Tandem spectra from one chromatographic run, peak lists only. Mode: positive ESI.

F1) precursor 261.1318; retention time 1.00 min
Peak m/z	Relative
261.1298	1000
259.1149	161
123.0800	132
137.0952	69
206.0898	64
84.0823	55

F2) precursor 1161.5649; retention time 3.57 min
Peak m/z	Relative
932.4564	1000
914.4473	630
1161.5667	599
833.3912	511
815.3789	468
933.4586	426
702.2934	349
720.3051	325
915.4512	263
633.2768	240

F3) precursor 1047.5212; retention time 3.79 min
Peak m/z	Relative
932.4578	1000
833.3873	774
815.3758	656
914.4507	623
720.3042	623
702.2943	606
933.4571	589
915.4529	433
1047.5186	385
834.3888	307

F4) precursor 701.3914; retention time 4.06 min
Peak m/z	Relative
701.3919	1000
283.1139	47
129.1024	42
397.1871	36
329.1573	35
385.1807	35
84.0824	33
413.1784	33
120.0784	33
267.1221	30

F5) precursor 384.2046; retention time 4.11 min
Peak m/z	Relative
384.2037	1000
189.0507	215
128.0718	159
183.0667	145
241.0750	142
293.1759	131
267.1200	125
123.0432	117
205.1248	113
124.0738	109

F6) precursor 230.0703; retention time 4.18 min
Peak m/z	Relative
105.0338	1000
149.0598	425
160.9922	281
179.0018	177
197.0141	175
215.0215	131
77.0388	120
150.0639	100
145.0161	99
95.0511	97

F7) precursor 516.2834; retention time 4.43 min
Peak m/z	Relative
516.2827	1000
197.0789	95
267.1208	88
181.0853	85
123.0409	78
237.1115	78
269.1341	68
209.0784	66
267.1497	62
255.1229	60

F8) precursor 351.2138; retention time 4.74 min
Peak m/z	Relative
351.2145	1000
349.1949	165
293.1336	65
291.1541	50
209.0819	40
121.0600	38
193.0832	37
123.0786	36
181.0849	36
157.0178	36

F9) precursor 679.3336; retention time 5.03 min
Peak m/z	Relative
192.1020	1000
301.1537	490
266.1021	377
389.1706	304
264.0874	288
343.1652	286
317.1852	193
204.1015	139
193.1052	137
194.1183	136

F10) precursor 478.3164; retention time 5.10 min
Peak m/z	Relative
261.1102	1000
335.2363	310
307.2427	281
237.1115	228
123.0403	225
353.2468	210
123.0796	188
163.0744	184
99.0454	155
173.1340	139

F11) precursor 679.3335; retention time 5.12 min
Peak m/z	Relative
192.1022	1000
389.1703	247
266.1016	224
343.1653	201
264.0857	167
301.1549	163
317.1851	160
194.1177	145
429.1625	107
193.1056	97

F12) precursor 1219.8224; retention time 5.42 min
Peak m/z	Relative
407.2797	1000
389.2688	625
353.2467	268
408.2838	265
371.2578	219
390.2699	135
372.2599	87
409.2854	57
354.2531	50
335.2390	31

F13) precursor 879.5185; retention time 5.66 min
Peak m/z	Relative
371.2547	1000
357.2749	756
372.2580	275
353.2435	259
373.2698	256
358.2806	251
355.2623	177
389.2630	80
335.2324	78
354.2456	78

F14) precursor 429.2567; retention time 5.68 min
Peak m/z	Relative
355.2596	1000
356.2626	369
429.2513	106
213.1614	76
245.1511	76
411.2168	73
159.1156	68
373.2698	59
147.1148	52
199.1462	51

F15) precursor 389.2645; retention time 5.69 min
Peak m/z	Relative
355.2597	1000
213.1616	337
159.1152	173
356.2624	153
147.1156	150
145.0996	134
133.0997	133
161.1305	128
261.1830	98
199.1461	96

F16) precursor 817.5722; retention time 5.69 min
Peak m/z	Relative
355.2599	1000
373.2701	576
356.2628	278
374.2734	167
337.2497	43
357.2664	33

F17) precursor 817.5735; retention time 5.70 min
Peak m/z	Relative
355.2597	1000
373.2697	543
356.2631	275
374.2732	158
337.2494	42
357.2659	36

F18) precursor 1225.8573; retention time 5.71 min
Peak m/z	Relative
373.2700	1000
355.2595	605
374.2730	259
817.5722	199
356.2636	146
818.5764	106
799.5617	70
391.2800	67
800.5655	36
375.2759	33

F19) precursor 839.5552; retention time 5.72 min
Peak m/z	Relative
431.2723	1000
432.2759	280
355.2598	103
356.2631	64
373.2695	58
449.2816	51
374.2727	43
433.2791	41
429.2570	39

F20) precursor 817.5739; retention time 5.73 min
Peak m/z	Relative
355.2598	1000
373.2701	505
356.2637	271
374.2735	151
337.2504	39
357.2671	34

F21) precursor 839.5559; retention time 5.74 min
Peak m/z	Relative
431.2718	1000
432.2786	275
429.2576	170
355.2607	94
449.2848	85
356.2642	72
374.2704	42
123.0401	42
430.2572	36
431.1828	35

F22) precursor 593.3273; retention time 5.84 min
Peak m/z	Relative
180.1002	1000
303.1671	454
181.1025	138
304.1728	109
343.1626	108
468.2446	83
344.1695	70
124.0755	65
255.1198	46
123.0404	35

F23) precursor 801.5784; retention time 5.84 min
Peak m/z	Relative
355.2596	1000
373.2697	373
356.2634	269
374.2741	120
357.2714	89
337.2487	46
123.0400	33
245.1509	32
371.2535	32

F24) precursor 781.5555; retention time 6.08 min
Peak m/z	Relative
355.2604	1000
373.2701	833
337.2497	357
356.2636	322
391.2796	259
374.2751	200
357.2734	152
338.2557	97
137.0572	72
181.0832	71

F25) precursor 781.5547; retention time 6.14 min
Peak m/z	Relative
373.2707	1000
355.2607	818
309.2549	574
391.2810	382
374.2731	312
337.2503	217
356.2640	215
310.2597	182
392.2851	117
338.2535	66

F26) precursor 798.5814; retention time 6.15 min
Peak m/z	Relative
413.2634	1000
373.2691	293
391.2804	287
355.2602	124
414.2687	97
374.2762	77
309.2577	60
392.2817	55
137.0565	47
123.0402	47

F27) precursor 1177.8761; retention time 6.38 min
Peak m/z	Relative
357.2763	1000
358.2796	262
375.2865	105
339.2656	35
359.2827	33

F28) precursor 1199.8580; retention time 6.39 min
Peak m/z	Relative
415.2789	1000
416.2819	263
433.2898	223
357.2766	137
434.2943	52
807.5649	44
417.2863	33
358.2793	32

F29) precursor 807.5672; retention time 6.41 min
Peak m/z	Relative
415.2784	1000
416.2816	309
433.2882	256
357.2769	96
417.2849	70
358.2814	60
434.2948	59
415.1939	52
209.0765	42
413.1788	42

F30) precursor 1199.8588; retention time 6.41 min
Peak m/z	Relative
415.2789	1000
416.2831	244
433.2870	149
807.5623	48
357.2753	38
434.2925	35

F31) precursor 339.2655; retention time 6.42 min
Peak m/z	Relative
337.1031	1000
209.0755	151
321.2564	130
123.0813	107
337.1646	106
123.0400	102
137.0939	92
95.0843	91
97.0629	87
121.0990	78

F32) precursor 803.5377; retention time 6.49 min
Peak m/z	Relative
413.2633	1000
414.2658	298
415.2773	145
355.2592	122
357.2760	105
373.2715	84
356.2652	39
337.2499	34
416.2802	32

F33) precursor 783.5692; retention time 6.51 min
Peak m/z	Relative
357.2757	1000
355.2607	723
337.2508	286
373.2712	266
358.2795	231
356.2642	227
374.2734	89
339.2646	67
338.2528	66
195.1369	47

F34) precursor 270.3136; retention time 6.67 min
Peak m/z	Relative
270.3134	1000
186.2203	326
187.2233	35
184.2061	23
102.1260	17
97.0638	14
123.0799	14

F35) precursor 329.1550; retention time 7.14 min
Peak m/z	Relative
123.0419	1000
255.1179	846
123.0786	741
137.0561	686
121.0622	638
109.1035	611
197.0774	611
97.0624	583
149.1307	573
99.0434	560

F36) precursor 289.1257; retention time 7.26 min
Peak m/z	Relative
289.1241	1000
123.0807	164
137.0945	112
121.1010	93
81.0685	84
123.1147	80
135.0797	71
119.0816	66
139.0062	65
287.1089	65

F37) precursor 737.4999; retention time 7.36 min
Peak m/z	Relative
737.4995	1000
123.0415	52
197.0766	46
237.1102	44
137.0578	35
181.0819	32
211.0926	30
209.0742	30
195.0995	29
123.0799	29

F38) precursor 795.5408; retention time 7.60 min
Peak m/z	Relative
795.5414	1000
123.0419	29
197.0772	24
209.0787	23
267.1203	23
193.0801	21
195.1019	20
269.1344	19
137.0547	19
293.1310	18

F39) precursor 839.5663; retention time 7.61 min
Peak m/z	Relative
839.5667	1000
123.0408	45
197.0772	25
209.0796	25
195.0980	22
193.0817	22
179.0679	21
163.0732	20
157.0850	20
137.0550	19

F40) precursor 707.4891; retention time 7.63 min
Peak m/z	Relative
707.4895	1000
123.0411	18
197.0790	13
237.1101	12
195.0999	12
209.0771	11
329.1565	11
341.1547	11
97.0634	10
705.3944	10

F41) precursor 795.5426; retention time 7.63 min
Peak m/z	Relative
795.5414	1000
197.0759	20
137.0572	19
123.0802	15
209.0735	15
181.0839	15
193.0835	14
459.2206	12
223.0927	12
123.0400	12

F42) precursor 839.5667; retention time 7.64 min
Peak m/z	Relative
839.5684	1000
123.0422	36
837.4367	28
197.0749	27
123.0790	23
137.0577	21
295.1514	20
237.1095	19
133.0860	19
223.0919	18

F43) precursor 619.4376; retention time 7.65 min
Peak m/z	Relative
619.4381	1000
540.0050	187
477.9883	71
558.0144	62
393.9716	44
475.9915	42
455.9883	31
413.9764	27
331.9551	27
415.9724	21

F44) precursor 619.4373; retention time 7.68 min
Peak m/z	Relative
619.4374	1000
540.0060	148
477.9892	60
558.0143	54
475.9926	36
393.9693	35
455.9856	27
413.9759	23
415.9722	19
331.9542	16

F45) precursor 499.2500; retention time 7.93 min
Peak m/z	Relative
255.1175	1000
253.1045	933
267.1190	928
497.2746	919
179.0676	906
197.0777	871
123.0410	863
195.0984	767
137.0548	743
123.0801	737

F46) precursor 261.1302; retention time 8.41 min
Peak m/z	Relative
261.1303	1000
123.0809	155
259.1161	120
119.0835	102
175.1139	95
161.0946	93
155.0874	66
165.1241	63
109.0652	57
121.0638	53

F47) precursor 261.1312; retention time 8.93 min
Peak m/z	Relative
261.1317	1000
259.1157	253
119.0850	94
91.0541	52
97.0669	48

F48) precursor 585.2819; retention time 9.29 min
Peak m/z	Relative
299.1405	1000
300.1440	290
123.0422	174
329.1592	153
209.0791	122
181.0839	117
301.1553	98
137.0583	93
223.0948	91
311.1471	88

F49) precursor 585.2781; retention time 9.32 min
Peak m/z	Relative
299.1410	1000
300.1421	199
123.0424	160
329.1587	146
267.1204	124
137.0580	123
209.0793	110
237.1083	105
255.1238	102
197.0793	96

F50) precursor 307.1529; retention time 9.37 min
Peak m/z	Relative
305.1595	1000
251.1252	201
307.1515	190
123.0800	185
249.1091	129
109.1019	118
137.0585	114
97.0637	113
107.0869	105
251.0863	94

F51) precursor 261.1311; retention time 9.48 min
Peak m/z	Relative
261.1306	1000
123.0812	132
259.1138	107
137.0955	55
139.1120	51
111.0434	46
138.1000	40
95.0494	35
147.0827	35
101.0578	35

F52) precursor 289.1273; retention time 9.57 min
Peak m/z	Relative
289.1269	1000
123.0817	138
127.0756	101
97.0665	88
121.0990	77
149.0952	75
109.0647	74
99.0455	73
167.1051	61
113.0611	60

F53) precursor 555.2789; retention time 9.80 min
Peak m/z	Relative
123.0419	1000
181.0832	720
552.6395	690
237.1111	645
195.1000	617
123.0819	469
267.1203	459
295.1499	436
311.1444	427
179.0685	421

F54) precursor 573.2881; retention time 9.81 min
Peak m/z	Relative
329.1590	1000
123.0417	864
571.4702	667
137.0574	655
181.0841	570
255.1211	562
197.0780	557
237.1096	540
195.0992	535
123.0799	426

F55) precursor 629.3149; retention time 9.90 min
Peak m/z	Relative
123.0425	1000
181.0846	899
329.1584	881
255.1212	766
197.0786	606
209.0786	539
137.0572	537
323.1478	487
325.1573	473
237.1095	456

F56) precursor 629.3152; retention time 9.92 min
Peak m/z	Relative
329.1576	1000
123.0418	803
181.0843	760
255.1211	636
323.1474	571
195.0988	558
237.1107	511
209.0786	488
197.0791	480
311.1465	476

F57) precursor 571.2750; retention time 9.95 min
Peak m/z	Relative
181.0847	1000
123.0427	918
137.0579	750
329.1581	727
197.0779	667
255.1220	590
237.1101	559
195.1010	516
295.1517	491
209.0807	466

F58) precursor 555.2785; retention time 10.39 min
Peak m/z	Relative
123.0421	1000
552.6379	821
237.1084	724
181.0839	602
197.0780	595
137.0580	590
255.1210	581
251.1262	576
311.1478	566
123.0813	552

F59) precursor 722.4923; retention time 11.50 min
Peak m/z	Relative
551.3294	1000
607.3912	998
495.2675	946
663.4555	615
608.3954	376
552.3328	341
664.4554	304
496.2691	290
685.4346	239
439.2051	178

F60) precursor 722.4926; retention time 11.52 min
Peak m/z	Relative
551.3303	1000
495.2675	809
607.3935	772
663.4533	532
608.3945	330
664.4586	294
496.2713	289
685.4366	276
552.3335	257
439.2040	181

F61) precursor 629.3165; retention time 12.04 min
Peak m/z	Relative
329.1578	1000
123.0421	746
255.1201	518
197.0786	437
209.0778	424
137.0583	413
181.0849	387
313.1621	377
237.1109	363
195.1007	337

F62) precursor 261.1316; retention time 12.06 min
Peak m/z	Relative
261.1311	1000
259.1169	161
137.0580	32

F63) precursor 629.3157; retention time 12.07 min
Peak m/z	Relative
329.1574	1000
137.0576	598
323.1494	512
255.1195	468
209.0774	463
195.1004	459
123.0405	448
197.0798	432
341.1573	408
237.1104	393

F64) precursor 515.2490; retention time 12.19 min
Peak m/z	Relative
123.0417	1000
237.1099	583
181.0831	556
255.1205	534
209.0790	398
197.0785	357
137.0573	346
251.1252	336
195.0993	332
121.0628	292

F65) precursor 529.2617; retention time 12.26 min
Peak m/z	Relative
123.0420	1000
209.0787	825
181.0843	606
197.0800	479
267.1218	367
255.1214	356
271.1152	334
223.0943	314
283.1164	309
193.0829	298

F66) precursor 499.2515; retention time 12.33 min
Peak m/z	Relative
123.0418	1000
255.1205	693
181.0837	670
209.0791	632
237.1098	569
137.0571	565
197.0784	510
195.0997	498
295.1541	449
223.0945	430

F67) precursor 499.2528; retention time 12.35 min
Peak m/z	Relative
123.0425	1000
181.0842	746
255.1199	729
195.0993	583
197.0801	506
237.1114	425
235.1307	400
223.0952	357
177.0878	335
497.2696	326

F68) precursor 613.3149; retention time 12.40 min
Peak m/z	Relative
329.1604	1000
123.0421	766
181.0844	704
209.0797	686
295.1498	632
237.1089	571
341.1581	570
197.0781	532
195.0986	418
313.1622	396

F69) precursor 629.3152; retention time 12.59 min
Peak m/z	Relative
329.1583	1000
123.0419	806
209.0804	623
197.0777	600
181.0847	585
255.1192	551
137.0572	546
341.1584	542
237.1099	430
211.0959	418

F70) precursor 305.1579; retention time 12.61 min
Peak m/z	Relative
305.1584	1000
303.1452	141
249.1113	68
247.0960	29
251.0867	27
261.1436	22
289.1483	20
191.0714	19

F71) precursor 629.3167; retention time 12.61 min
Peak m/z	Relative
329.1593	1000
123.0413	842
181.0835	737
323.1469	580
255.1202	566
209.0793	539
197.0788	532
325.1626	501
137.0567	472
183.0617	388

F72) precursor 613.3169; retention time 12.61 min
Peak m/z	Relative
329.1584	1000
123.0417	891
181.0844	611
295.1560	587
137.0571	575
255.1227	551
209.0801	544
237.1111	513
195.1003	495
311.1481	489

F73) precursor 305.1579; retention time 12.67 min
Peak m/z	Relative
305.1570	1000
303.1429	119
249.1058	39
247.0922	36
123.0814	20

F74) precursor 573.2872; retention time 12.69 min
Peak m/z	Relative
123.0419	1000
329.1574	803
237.1102	499
255.1214	481
197.0799	460
181.0834	430
195.0997	412
295.1532	373
253.1051	344
311.1462	337

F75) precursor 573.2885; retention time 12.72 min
Peak m/z	Relative
123.0416	1000
329.1584	836
181.0842	619
255.1206	617
137.0571	525
237.1107	463
197.0795	401
223.0949	382
183.0648	366
295.1521	336

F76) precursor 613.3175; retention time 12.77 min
Peak m/z	Relative
329.1570	1000
123.0418	963
181.0843	660
311.1459	639
237.1092	634
195.0990	626
255.1216	603
197.0782	565
209.0785	563
613.3224	460

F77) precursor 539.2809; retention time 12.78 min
Peak m/z	Relative
181.0839	1000
123.0422	763
295.1526	573
209.0789	526
237.1100	505
193.0829	493
195.0992	402
293.1382	362
537.2683	344
235.1314	329

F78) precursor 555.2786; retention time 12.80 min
Peak m/z	Relative
123.0420	1000
181.0849	764
552.6400	655
197.0798	643
237.1103	636
295.1526	633
137.0580	443
255.1214	417
223.0954	382
251.1268	379

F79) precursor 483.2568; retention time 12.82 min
Peak m/z	Relative
123.0419	1000
181.0846	598
223.0954	562
237.1088	557
209.0786	479
195.0991	471
295.1535	370
177.0891	359
179.0703	292
193.0841	289

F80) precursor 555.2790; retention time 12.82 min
Peak m/z	Relative
123.0422	1000
181.0847	699
552.6359	689
137.0581	614
237.1108	586
195.0994	562
295.1553	502
251.1258	495
209.0786	433
255.1211	417

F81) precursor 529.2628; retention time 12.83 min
Peak m/z	Relative
123.0426	1000
209.0791	746
137.0582	720
197.0793	610
255.1209	579
267.1200	525
195.0981	451
181.0842	391
329.1570	358
223.0974	330

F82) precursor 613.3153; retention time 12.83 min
Peak m/z	Relative
123.0417	1000
329.1580	910
209.0787	690
181.0846	683
295.1523	611
255.1234	599
311.1472	522
237.1120	506
137.0574	490
197.0787	433

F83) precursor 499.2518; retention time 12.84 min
Peak m/z	Relative
123.0418	1000
237.1106	692
255.1211	597
181.0840	581
209.0790	555
197.0791	448
195.0996	397
295.1526	372
253.1048	369
193.0846	368

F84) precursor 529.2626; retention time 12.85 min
Peak m/z	Relative
123.0425	1000
209.0782	862
181.0838	810
267.1215	690
193.0842	560
197.0786	534
529.2663	410
237.1073	379
255.1227	377
195.0991	368

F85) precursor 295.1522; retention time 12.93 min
Peak m/z	Relative
237.1105	1000
179.0686	860
295.1519	376
195.0986	254
123.0423	239
293.1408	221
235.0962	216
235.1299	141
137.0580	117
181.0813	116

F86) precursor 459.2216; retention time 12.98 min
Peak m/z	Relative
123.0418	1000
255.1199	756
137.0580	746
181.0833	682
197.0776	609
237.1116	339
269.1354	258
165.0520	254
183.0621	243
209.0804	243

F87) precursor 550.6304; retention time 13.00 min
Peak m/z	Relative
550.6299	1000
123.0421	111
137.0568	64
181.0845	61
237.1096	60
267.1223	56
209.0794	47
307.1518	44
193.0841	43
293.1391	40

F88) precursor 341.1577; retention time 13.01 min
Peak m/z	Relative
209.0797	1000
183.0640	465
255.1208	188
341.1552	184
211.0970	181
181.0844	173
123.0423	168
339.1459	144
339.1720	139
179.0677	124

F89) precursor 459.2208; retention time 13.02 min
Peak m/z	Relative
255.1224	1000
123.0409	866
197.0767	745
181.0845	637
183.0634	570
269.1357	452
137.0580	392
193.0840	388
237.1101	382
209.0801	344

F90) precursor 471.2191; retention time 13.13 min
Peak m/z	Relative
209.0780	1000
123.0422	967
223.0945	588
267.1207	571
181.0836	490
193.0819	458
197.0779	421
469.2337	387
195.0995	375
179.1051	287

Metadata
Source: Homo sapiens
MS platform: maXis
Material: feces (swab extract)
Method: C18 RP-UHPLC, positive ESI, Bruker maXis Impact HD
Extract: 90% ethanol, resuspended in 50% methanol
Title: feeding study
